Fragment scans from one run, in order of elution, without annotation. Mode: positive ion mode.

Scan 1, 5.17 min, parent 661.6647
120.0501 17,
121.0527 6,
147.0481 11,
195.0906 8,
217.1102 5,
235.1001 6,
244.1124 68,
245.1095 13,
252.1195 6,
269.0908 12,
278.1378 16,
296.1438 9,
341.1716 100,
342.1752 25,
363.1696 7,
367.2227 7,
377.2125 5,
380.1602 13,
380.6637 6,
395.2223 10,
397.1593 12,
485.2344 6,
489.2443 5,
526.2639 8,
533.7672 7,
573.3127 6,
623.8039 5,
631.2739 5

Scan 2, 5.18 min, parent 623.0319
125.9619 4,
269.9208 6,
274.9182 4,
287.9340 6,
289.9293 10,
290.9135 6,
291.9264 5,
311.9359 4,
329.9470 5,
331.9430 14,
333.9383 4,
349.9542 4,
351.9511 10,
353.9474 6,
373.9561 6,
391.9667 4,
393.9633 26,
395.9603 4,
413.9699 15,
415.9655 15,
455.9819 21,
457.9768 6,
475.9893 24,
477.9853 41,
540.0038 100,
541.0064 10,
558.0147 33,
623.0313 78

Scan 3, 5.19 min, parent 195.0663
83.0244 5,
98.0259 5,
109.0071 4,
110.0391 26,
123.0129 12,
138.0384 100,
139.0403 3,
154.0471 6,
195.0659 29

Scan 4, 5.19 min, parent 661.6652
110.0394 7,
120.0500 24,
126.0250 8,
147.0500 12,
195.0911 9,
229.1342 8,
235.1018 7,
244.1118 97,
245.1048 17,
269.0916 22,
278.1347 13,
296.1474 11,
341.1710 100,
342.1783 17,
351.1965 7,
363.1683 11,
377.2103 11,
380.1631 10,
395.2211 11,
396.2325 8,
397.1613 14,
471.7333 8,
485.2346 12,
485.7350 9,
526.2661 12,
533.7654 9,
623.8102 8,
645.3404 7

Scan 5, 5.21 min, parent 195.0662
70.0269 3,
83.0238 10,
98.0250 5,
109.0072 5,
110.0391 30,
123.0121 14,
124.0842 3,
138.0382 100,
139.0417 4,
154.0489 5,
195.0656 15

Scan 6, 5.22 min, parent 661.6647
70.0262 7,
104.0200 6,
120.0511 28,
147.0494 10,
227.0851 8,
235.1039 6,
244.1120 69,
245.1122 10,
266.1088 7,
269.0917 12,
270.0944 6,
278.1333 8,
296.1450 8,
341.1710 100,
342.1749 17,
363.1684 8,
367.2220 7,
380.1637 9,
380.6632 6,
395.2208 12,
397.1508 8,
485.2339 7,
485.7417 8,
526.2686 8,
533.7629 8,
623.8142 11,
633.3145 5,
659.3394 9

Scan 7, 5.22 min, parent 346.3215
70.0263 32,
86.0596 5,
88.0412 14,
110.0391 43,
112.0541 16,
115.0589 7,
118.0567 9,
120.0496 10,
122.0522 7,
127.0577 14,
140.0546 8,
155.0581 12,
157.0842 9,
169.0848 22,
178.1119 11,
186.1125 15,
206.1093 7,
214.1101 31,
217.1125 5,
223.1359 11,
229.1325 6,
230.1351 6,
251.1323 12,
298.2969 100,
299.2998 18,
311.1666 6,
328.3155 7,
346.3218 49

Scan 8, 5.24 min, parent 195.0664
70.0261 3,
83.0236 7,
98.0251 8,
109.0077 5,
110.0395 37,
123.0126 17,
138.0379 100,
139.0431 7,
154.0473 7,
195.0664 23

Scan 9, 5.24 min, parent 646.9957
70.0268 17,
110.0398 15,
120.0506 32,
195.0904 22,
212.1194 14,
217.0616 14,
226.1013 44,
234.0939 14,
235.1002 19,
244.1126 33,
266.1101 36,
278.1366 13,
314.1239 17,
315.1396 14,
323.1587 33,
331.1523 37,
363.1687 27,
395.2208 18,
419.7155 24,
420.2160 20,
428.2064 100,
429.2117 21,
500.2312 18,
567.2907 21,
607.8270 19,
616.8235 15,
617.3292 18,
628.3053 17

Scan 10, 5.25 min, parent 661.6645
104.0204 7,
110.0411 5,
120.0504 18,
147.0489 14,
183.1249 5,
217.1151 5,
227.0867 9,
235.0989 8,
244.1122 58,
245.0976 8,
251.1043 4,
269.0940 12,
278.1337 11,
296.1478 11,
341.1708 100,
342.1750 19,
363.1738 6,
377.2059 5,
380.1650 8,
391.1670 5,
395.2161 7,
396.2296 5,
397.1584 7,
485.2411 11,
488.2441 5,
526.2647 7,
573.3061 6,
659.3500 6

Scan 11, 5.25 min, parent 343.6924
70.0272 56,
84.0438 17,
86.0612 9,
110.0383 53,
112.0551 16,
118.0576 9,
120.0514 17,
122.0415 8,
129.0717 11,
155.0566 17,
157.0825 12,
169.0837 39,
178.1103 9,
183.1268 15,
186.1082 16,
197.0807 29,
214.1101 58,
217.1144 11,
223.1374 33,
229.1352 54,
230.1395 12,
251.1332 51,
298.2968 100,
299.3006 18,
310.1842 7,
311.1712 10,
328.3073 10,
330.1816 9

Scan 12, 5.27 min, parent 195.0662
69.0046 4,
70.0263 4,
83.0235 4,
98.0271 5,
109.0075 3,
110.0395 32,
123.0129 19,
138.0385 100,
139.0403 4,
154.0469 9,
195.0666 26

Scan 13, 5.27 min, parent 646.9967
70.0260 20,
120.0507 30,
195.0915 12,
212.1214 20,
226.0968 18,
230.0965 13,
234.0931 12,
244.1094 13,
266.1110 22,
278.1316 12,
296.1490 19,
315.1418 15,
323.1581 31,
331.1501 44,
363.1679 27,
377.2107 16,
395.2216 12,
419.7089 29,
420.2114 12,
428.2070 100,
429.2108 25,
468.2401 14,
567.2945 20,
567.7957 13,
607.8292 11,
616.8239 31,
617.3254 21,
628.2881 12

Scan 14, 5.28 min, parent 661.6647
110.0411 6,
120.0492 9,
147.0481 8,
195.0915 9,
217.1148 6,
227.0836 9,
235.0967 7,
244.1121 52,
245.1134 11,
268.1493 5,
269.0943 10,
278.1346 17,
296.1478 6,
341.1713 100,
342.1745 20,
363.1660 7,
367.2224 6,
380.6645 6,
395.2177 6,
396.2212 6,
397.1559 10,
429.2021 5,
485.2388 7,
488.2462 6,
526.2701 5,
573.3193 6,
623.8149 6,
624.3074 8

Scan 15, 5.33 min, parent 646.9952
120.0495 27,
183.1266 11,
195.0904 15,
212.1171 11,
226.1015 31,
229.1342 11,
244.1114 21,
266.1085 19,
315.1390 12,
323.1586 26,
331.1508 28,
363.1640 23,
377.2128 9,
395.2255 17,
419.7157 22,
428.2071 100,
429.2121 20,
468.7575 11,
526.2614 12,
558.2869 13,
558.7918 14,
573.3157 10,
575.2838 9,
607.8303 14,
616.8264 22,
617.3297 19,
628.2932 14,
644.0051 14

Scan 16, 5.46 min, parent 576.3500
70.0270 11,
110.0389 47,
116.0396 16,
136.0460 4,
138.0382 8,
166.0361 4,
178.1113 23,
179.1134 5,
183.1270 65,
184.1285 7,
206.1117 7,
211.1240 54,
212.1264 10,
215.1198 4,
223.1366 100,
224.1397 14,
229.1370 15,
230.1357 3,
251.1339 74,
252.1380 13,
324.2152 4,
326.1962 21,
327.1966 8,
330.1852 3,
433.2854 6,
461.2833 5,
462.2832 4,
576.3498 7

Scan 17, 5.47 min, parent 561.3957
70.0265 4,
86.0600 3,
110.0399 4,
120.0509 5,
123.0868 4,
136.0451 3,
155.0584 3,
175.0804 3,
177.0802 3,
185.0755 3,
189.0726 2,
199.0848 3,
217.1129 4,
229.1357 11,
230.0924 3,
244.1110 2,
263.1212 10,
342.1680 4,
343.1649 3,
360.1840 10,
361.1823 4,
488.4469 2,
559.5234 4,
561.3959 100

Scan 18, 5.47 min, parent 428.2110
70.0267 100,
84.0077 30,
84.0458 21,
110.0395 65,
155.0672 17,
166.0582 16,
183.1268 15,
193.0813 19,
207.0992 18,
208.9314 22,
211.1259 17,
215.1229 42,
217.0980 35,
264.9367 15,
266.1033 30,
269.0943 38,
285.1156 15,
296.1475 19,
302.1332 42,
324.3174 17,
339.1922 17,
345.1675 17,
363.1670 31,
380.1613 60,
397.1581 27,
425.2389 16

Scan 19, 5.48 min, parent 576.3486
70.0262 4,
86.0625 5,
110.0395 53,
116.0392 18,
138.0387 8,
166.0358 3,
178.1112 23,
179.1146 4,
183.1263 73,
184.1284 13,
206.1072 10,
211.1241 75,
212.1260 10,
213.1339 4,
215.1232 3,
223.1368 100,
224.1407 22,
229.1359 16,
234.1046 5,
251.1353 65,
252.1360 13,
324.2173 3,
326.1961 27,
327.1993 10,
330.1785 4,
461.2799 9,
462.2806 3,
576.3484 10

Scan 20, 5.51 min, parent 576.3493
70.0267 8,
86.0604 5,
110.0398 37,
111.0425 4,
116.0397 16,
129.0714 4,
138.0384 8,
178.1105 29,
183.1258 83,
184.1310 7,
206.1076 11,
211.1239 79,
212.1240 7,
223.1363 100,
224.1373 17,
229.1366 11,
230.1425 5,
234.1051 4,
235.1010 3,
251.1335 62,
252.1366 15,
326.1957 21,
327.1997 7,
330.1864 3,
433.2903 3,
439.2898 4,
461.2805 8,
576.3505 11

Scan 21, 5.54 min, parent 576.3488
70.0267 5,
86.0601 8,
110.0393 43,
116.0392 14,
136.0479 5,
138.0386 9,
166.0372 4,
178.1106 33,
183.1265 84,
184.1279 12,
206.1085 10,
211.1240 63,
212.1271 11,
223.1371 100,
224.1406 19,
229.1371 11,
234.1069 4,
251.1337 78,
252.1332 12,
324.2198 7,
326.1981 24,
327.1978 8,
461.2799 6,
462.2800 5,
576.3553 11

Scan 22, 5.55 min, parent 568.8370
70.0275 11,
84.0449 6,
86.0613 9,
104.9604 6,
129.0739 13,
133.0315 9,
136.0484 5,
198.1033 7,
213.0665 12,
215.1173 7,
226.1022 25,
227.0975 6,
229.1363 7,
230.0936 100,
231.0787 9,
231.0997 15,
232.0978 5,
277.1281 5,
323.1027 4,
329.1686 5,
337.3142 4,
339.1920 20,
468.2421 24,
469.2452 8

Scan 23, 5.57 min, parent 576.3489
70.0269 7,
110.0388 40,
111.0423 5,
116.0391 16,
138.0380 9,
178.1105 25,
183.1266 64,
184.1288 8,
206.1088 8,
211.1239 74,
212.1266 14,
223.1365 100,
224.1384 14,
229.1372 11,
234.1051 4,
251.1341 67,
252.1380 17,
252.2532 4,
320.3212 4,
324.2148 3,
326.1958 27,
327.1995 7,
330.1801 4,
379.3584 4,
461.2772 9,
576.3461 10

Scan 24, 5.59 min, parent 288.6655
70.0262 18,
86.0604 6,
93.0096 6,
95.0261 4,
110.0400 100,
116.0393 31,
120.0506 3,
138.0390 7,
178.1104 32,
179.1140 6,
183.1285 3,
206.1079 4,
223.1373 45,
224.1360 5,
251.1332 20,
252.1341 4

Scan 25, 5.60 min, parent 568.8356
70.0269 11,
86.0602 8,
129.0728 12,
133.0311 8,
171.0535 7,
198.1032 7,
213.0668 17,
226.1011 21,
229.1350 5,
230.0947 100,
231.1002 14,
311.1916 6,
329.1715 7,
339.1911 18,
356.2141 5,
468.2421 12,
553.3431 5,
567.3002 5

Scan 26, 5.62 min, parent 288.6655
70.0264 21,
83.0243 3,
86.0602 8,
93.0127 3,
110.0394 100,
111.0408 8,
116.0396 29,
138.0378 6,
178.1106 44,
206.1095 7,
223.1363 43,
224.1388 6,
251.1347 22,
252.1339 3

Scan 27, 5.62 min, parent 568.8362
86.0626 6,
129.0717 11,
133.0309 8,
183.1275 8,
198.1063 7,
213.0652 19,
214.9509 12,
226.0977 26,
228.9670 7,
229.1354 15,
230.0961 100,
231.0955 15,
339.1954 10,
468.2483 27,
469.2458 6

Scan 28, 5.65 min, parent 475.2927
104.9599 5,
172.9557 5,
186.9730 3,
229.1335 5,
251.0301 86,
252.0343 15,
253.0487 3,
307.0967 100,
308.0999 19,
363.1629 69,
364.1656 20,
419.2299 5

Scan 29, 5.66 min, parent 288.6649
70.0258 13,
83.0242 4,
86.0600 11,
95.0265 6,
110.0394 100,
111.0438 6,
116.0402 31,
117.0421 4,
138.0388 7,
155.0660 4,
178.1106 43,
179.1117 9,
223.1358 67,
224.1394 6,
233.1211 4,
234.1024 3,
251.1337 27

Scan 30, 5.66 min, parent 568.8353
70.0266 7,
129.0718 7,
133.0312 6,
171.0516 6,
183.1311 5,
197.1072 5,
213.0665 21,
226.0998 36,
228.1478 5,
228.9662 5,
229.1301 5,
230.0950 100,
231.0969 18,
243.1226 8,
245.1074 5,
304.9548 5,
339.1902 12,
340.1983 7,
371.2262 5,
451.2321 5,
468.2392 22,
469.2407 15

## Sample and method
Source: Paenibacillus
MS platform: impact HD
Material: bacterial culture extract
Medium: BHI
Time: 48 h
Dataset: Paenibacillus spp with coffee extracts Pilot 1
